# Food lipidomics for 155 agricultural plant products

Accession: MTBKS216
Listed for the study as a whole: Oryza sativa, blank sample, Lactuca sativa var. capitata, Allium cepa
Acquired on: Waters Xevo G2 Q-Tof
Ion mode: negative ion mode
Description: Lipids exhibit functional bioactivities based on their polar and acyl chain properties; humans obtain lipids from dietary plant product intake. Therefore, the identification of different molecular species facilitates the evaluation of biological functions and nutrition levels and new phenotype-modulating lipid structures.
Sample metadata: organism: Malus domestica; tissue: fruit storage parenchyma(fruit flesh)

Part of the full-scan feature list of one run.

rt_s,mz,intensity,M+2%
149,223.899,1.1e2,-
149,197.812,2.2e2,-
150,289.017,1.7e2,-
150,127.959,1.3e2,-
150,153.939,1.6e2,-
150,197.807,2.7e2,-
150,191.021,2.0e2,-
151,227.939,1.1e2,-
152,148.058,9.1e1,-
152,257.881,1.9e2,-
152,318.722,1.6e2,-
152,322.715,4.7e2,-
153,118.923,1.0e2,-
153,144.924,2.6e2,-
153,324.714,1.4e2,-
153,158.977,4.4e2,-
153,195.813,3.9e2,-
153,134.017,2.1e2,-
154,289.022,2.3e2,-
154,428.633,1.3e2,-
154,141.024,1.1e2,-
154,199.808,1.5e2,-
155,200.861,2.5e2,-
155,121.038,2.5e2,-
155,182.837,2.5e2,-
155,195.808,2.5e2,-
155,99.926,2.2e2,-
155,177.913,2.9e2,-
155,111.010,2.1e2,-
155,322.714,4.4e2,-
156,318.711,1.7e2,-
156,119.024,1.1e2,-
156,144.881,2.4e2,-
156,215.936,2.1e2,-
157,221.902,4.1e2,-
157,324.718,2.8e2,-
157,257.877,1.4e2,-
157,177.917,2.7e2,-
157,142.881,1.9e2,-
157,136.052,1.3e2,-
157,200.856,3.2e2,-
157,227.938,2.6e2,-
158,101.936,1.8e2,-
158,610.371,1.4e2,-
158,134.019,3.6e2,-
158,181.967,1.8e2,-
158,134.037,1.6e2,-
159,126.950,1.1e2,-
160,162.839,1.6e2,-
160,144.924,3.6e2,-
160,99.927,1.8e2,-
160,134.015,1.3e2,-
160,177.912,4.1e2,-
161,221.845,3.8e2,-
161,691.423,2.9e2,-
161,142.884,1.8e2,-
161,194.907,1.1e2,-
161,144.881,2.7e2,-
161,223.899,2.3e2,-
161,118.924,1.9e2,-
161,142.881,2.0e2,-
162,219.844,3.6e2,-
162,222.910,2.0e2,-
162,195.809,2.6e2,-
162,119.024,9.8e1,-
163,142.886,1.2e2,-
163,144.924,1.5e2,-
163,116.929,1.2e2,-
163,153.936,1.1e2,-
163,137.009,1.6e2,-
163,126.951,1.1e2,-
164,197.810,4.0e2,-
164,225.803,2.2e2,-
164,159.975,1.2e2,-
164,148.050,1.4e2,-
165,121.039,2.7e2,-
165,225.949,1.1e2,-
166,221.839,3.2e2,-
166,183.951,1.5e2,-
166,199.803,1.4e2,-
166,691.422,4.2e2,-
166,225.956,1.1e2,-
166,169.877,9.4e1,-
167,159.979,2.6e2,-
167,465.304,2.2e2,-
167,144.925,1.9e2,-
167,153.939,1.2e2,-
167,200.860,2.4e2,-
167,144.883,2.3e2,-
167,177.915,3.4e2,-
167,197.813,1.9e2,-
168,222.909,2.3e2,-
168,199.810,1.1e2,-
168,121.043,2.1e2,-
168,332.955,1.9e2,-
168,195.808,1.8e2,-
170,197.807,4.5e2,-
170,148.053,1.5e2,-
170,116.927,1.4e2,-
170,257.824,1.4e2,-
170,142.044,2.0e2,-
170,225.803,1.2e2,-
171,135.020,1.4e2,-
171,200.860,1.9e2,-
171,142.882,2.2e2,-
171,107.026,1.3e2,-
172,289.018,1.5e2,-
172,693.456,2.3e2,-
172,215.932,1.7e2,-
173,177.913,2.7e2,-
173,133.921,2.0e2,-
173,116.929,1.1e2,-
173,320.718,3.9e2,-
173,159.975,1.7e2,-
174,221.840,3.1e2,-
174,331.952,3.1e2,-
174,144.881,2.6e2,-
175,219.849,2.8e2,-
175,691.433,3.0e2,-
175,221.905,4.4e2,-
175,318.724,2.0e2,-
175,144.927,1.6e2,-
176,356.164,1.2e2,-
176,148.049,2.1e2,-
176,118.922,1.0e2,-
176,101.932,2.2e2,-
176,177.918,1.9e2,-
176,324.713,2.1e2,-
177,195.812,2.3e2,-
177,116.925,2.2e2,-
177,147.029,1.3e2,-
178,134.038,3.4e2,-
178,107.026,1.5e2,-
178,106.044,2.1e2,-
178,119.023,1.7e2,-
178,693.449,1.7e2,-
178,219.845,3.3e2,-
178,200.861,2.1e2,-
178,695.472,1.6e2,-
178,324.712,4.0e2,-
178,215.938,2.2e2,-
178,199.853,9.3e1,-
179,227.937,2.6e2,-
179,669.456,3.3e2,-
179,219.849,2.3e2,-
179,331.944,2.3e2,-
179,134.017,2.1e2,-
179,195.808,2.0e2,-
179,102.932,1.5e2,-
179,191.018,1.5e2,-
180,144.879,3.6e2,-
180,177.915,1.8e2,-
180,118.926,1.4e2,-
180,142.884,3.4e2,-
180,197.809,1.6e2,-
180,142.881,3.2e2,-
180,136.051,2.0e2,-
180,144.920,1.8e2,-
181,289.017,2.8e2,-
181,695.471,2.5e2,-
181,101.931,1.9e2,-
181,200.857,3.5e2,-
181,130.038,1.4e2,-
181,144.925,1.2e2,-
182,106.041,1.1e2,-
182,222.908,1.4e2,-
182,318.720,3.4e2,-
182,134.893,1.7e2,-
182,696.469,1.0e2,-
183,322.714,3.7e2,-
183,252.965,2.2e2,-
183,257.875,2.0e2,-
183,257.819,1.7e2,-
183,116.927,1.3e2,-
183,144.919,4.3e2,-
183,219.842,3.7e2,-
183,106.037,1.3e2,-
183,159.888,9.2e1,-
183,200.859,3.2e2,-
184,215.936,1.8e2,-
184,182.833,3.2e2,-
184,324.711,3.0e2,-
184,177.916,2.8e2,-
184,195.812,2.3e2,-
184,142.885,2.7e2,-
184,182.838,1.1e2,-
185,106.041,1.9e2,-
185,123.056,1.3e2,-
185,221.896,3.6e2,-
185,183.943,1.2e2,-
185,136.051,1.3e2,-
186,227.936,1.4e2,-
186,134.035,2.2e2,-
186,101.932,1.9e2,-
186,692.431,2.3e2,-
186,107.024,1.3e2,-
187,134.017,2.8e2,-
187,320.719,3.8e2,-
187,200.862,1.7e2,-
187,148.056,1.3e2,-
187,258.905,2.3e2,-
188,116.932,3.6e2,-
188,144.883,1.8e2,-
188,694.470,1.1e2,-
188,215.935,3.2e2,-
188,691.430,2.7e2,-
188,144.924,1.9e2,-
188,119.025,1.1e2,-
188,199.851,9.7e1,-
188,177.908,4.7e2,-
188,195.804,1.1e2,-
188,322.716,2.8e2,-
189,219.839,3.9e2,-
189,320.724,3.6e2,-
189,144.880,2.7e2,-
189,289.020,2.2e2,-
189,693.437,2.1e2,-
189,221.903,2.6e2,-
189,102.929,1.1e2,-
190,159.975,2.5e2,-
190,101.936,1.9e2,-
190,123.057,1.9e2,-
190,691.436,3.0e2,-
190,142.881,2.7e2,-
190,324.712,2.6e2,-
190,695.464,1.9e2,-
190,124.047,1.6e2,-
190,611.388,2.7e2,-
190,134.036,2.6e2,-
190,696.475,1.4e2,-
190,276.888,9.2e1,-
191,200.859,3.4e2,-
191,621.444,2.4e2,-
191,134.018,1.9e2,-
192,693.437,3.9e2,-
192,116.927,1.8e2,-
192,197.811,2.8e2,-
192,133.043,1.7e2,-
192,227.940,2.3e2,-
193,136.051,1.1e2,-
193,101.930,1.1e2,-
193,215.938,1.7e2,-
193,144.922,1.8e2,-
193,696.466,1.4e2,-
193,318.724,1.1e2,-
193,837.490,3.4e2,-
193,99.926,1.6e2,-
193,200.862,1.2e2,-
194,130.039,1.1e2,-
194,197.807,4.1e2,-
194,222.906,1.6e2,-
195,200.855,2.2e2,-
195,320.719,3.7e2,-
195,144.880,3.6e2,-
195,331.949,2.9e2,-
195,221.900,2.8e2,-
195,258.908,1.4e2,-
195,227.936,1.4e2,-
195,134.893,1.9e2,-
196,669.457,2.4e2,-
196,109.036,2.7e2,-
196,182.838,2.0e2,-
196,142.884,1.4e2,-
196,177.910,3.5e2,-
196,123.058,1.4e2,-
196,153.936,9.3e1,-
196,200.858,3.1e2,-
196,134.017,1.6e2,-
197,670.471,4.0e2,-
197,695.474,2.8e2,-
197,148.051,2.1e2,-
197,221.842,3.0e2,-
197,119.024,1.4e2,-
197,195.809,3.4e2,-
197,144.882,2.3e2,-
197,219.848,4.7e2,-
197,691.440,3.6e2,-
197,197.808,2.3e2,-
198,694.457,3.0e2,-
198,116.928,2.2e2,-
198,177.908,2.0e2,-
199,221.846,2.0e2,-
199,619.408,1.6e2,-
199,320.722,3.8e2,-
199,669.438,2.9e2,-
200,692.428,2.0e2,-
200,134.900,2.4e2,-
200,107.025,1.0e2,-
200,144.926,2.4e2,-
200,134.032,1.6e2,-
200,383.185,1.6e2,-
201,215.941,2.4e2,-
201,195.810,1.3e2,-
201,691.429,4.6e2,-
201,142.881,2.2e2,-
201,226.902,1.1e2,-
201,324.708,3.6e2,-
201,116.926,1.4e2,-
201,320.716,2.7e2,-
201,141.933,1.9e2,-
201,144.882,1.6e2,-
202,197.959,9.2e1,-
203,697.480,1.0e2,-
203,299.203,3.4e2,-
203,651.452,2.5e2,-
204,669.451,4.4e2,-
204,1187.851,3.1e2,-
204,625.445,1.9e2,-
204,153.031,1.1e2,-
204,191.020,1.0e2,-
205,663.455,3.4e2,-
205,660.457,2.5e2,-
205,159.976,2.5e2,-
205,716.361,1.9e2,-
205,182.839,1.3e2,-
206,142.886,1.3e2,-
206,692.434,3.0e2,-
206,101.932,2.4e2,-
208,136.045,1.9e2,-
208,134.896,1.1e2,-
208,693.450,3.6e2,-
208,142.882,3.5e2,-
208,227.940,2.6e2,-
208,695.471,3.9e2,-
208,672.465,1.3e2,-
209,177.912,2.8e2,-
209,144.880,3.1e2,-
209,832.497,1.6e2,-
211,169.878,1.1e2,-
211,1070.588,4.5e2,-
211,669.450,3.9e2,-
211,324.709,2.8e2,-
211,134.037,2.8e2,-
211,1021.586,1.6e2,-
212,1034.559,4.2e2,-
212,1049.578,3.3e2,-
212,331.947,2.0e2,-
212,1024.588,1.1e2,-
213,973.544,4.6e2,-
213,142.881,2.0e2,-
213,318.723,1.3e2,-
214,931.455,3.1e2,-
214,693.452,3.0e2,-
215,144.880,3.3e2,-
215,101.933,3.1e2,-
215,971.542,2.7e2,-
215,899.478,1.8e2,-
215,671.471,1.6e2,-
215,929.462,3.8e2,-
215,107.025,2.3e2,-
216,191.024,1.4e2,-
216,144.882,3.8e2,-
216,355.321,2.0e2,-
216,430.628,1.1e2,-
216,197.811,2.0e2,-
216,694.444,2.2e2,-
217,696.469,1.7e2,-
217,322.714,4.3e2,-
217,200.857,3.5e2,-
217,698.510,2.3e2,-
217,221.845,1.8e2,-
217,822.523,2.6e2,-
217,106.043,2.6e2,-
218,692.441,3.3e2,-
218,761.526,1.9e2,-
218,144.886,2.2e2,-
218,324.721,2.1e2,-
218,692.459,1.3e2,-
218,159.978,3.5e2,-
218,842.468,1.2e2,-
219,822.539,3.0e2,-
219,219.848,2.7e2,-
219,227.942,2.1e2,-
219,116.929,2.0e2,-
219,831.486,1.7e2,-
219,134.022,2.6e2,-
219,215.936,2.2e2,-
219,670.476,1.1e2,-
219,695.472,3.2e2,-
219,136.050,1.1e2,-
220,195.813,1.9e2,-
220,669.447,3.9e2,-
220,846.529,3.2e2,-
220,975.440,1.4e2,-
220,844.542,1.2e2,-
220,891.520,4.4e2,-
220,226.894,1.6e2,-
220,144.922,1.6e2,-
220,794.545,4.2e2,-
220,320.711,3.6e2,-
221,822.528,3.3e2,-
221,134.896,1.5e2,-
221,829.516,3.2e2,-
221,695.463,2.8e2,-
221,953.476,1.9e2,-
221,115.921,1.2e2,-
222,124.047,1.0e2,-
222,937.611,2.0e2,-
223,318.721,1.2e2,-
223,791.536,2.2e2,-
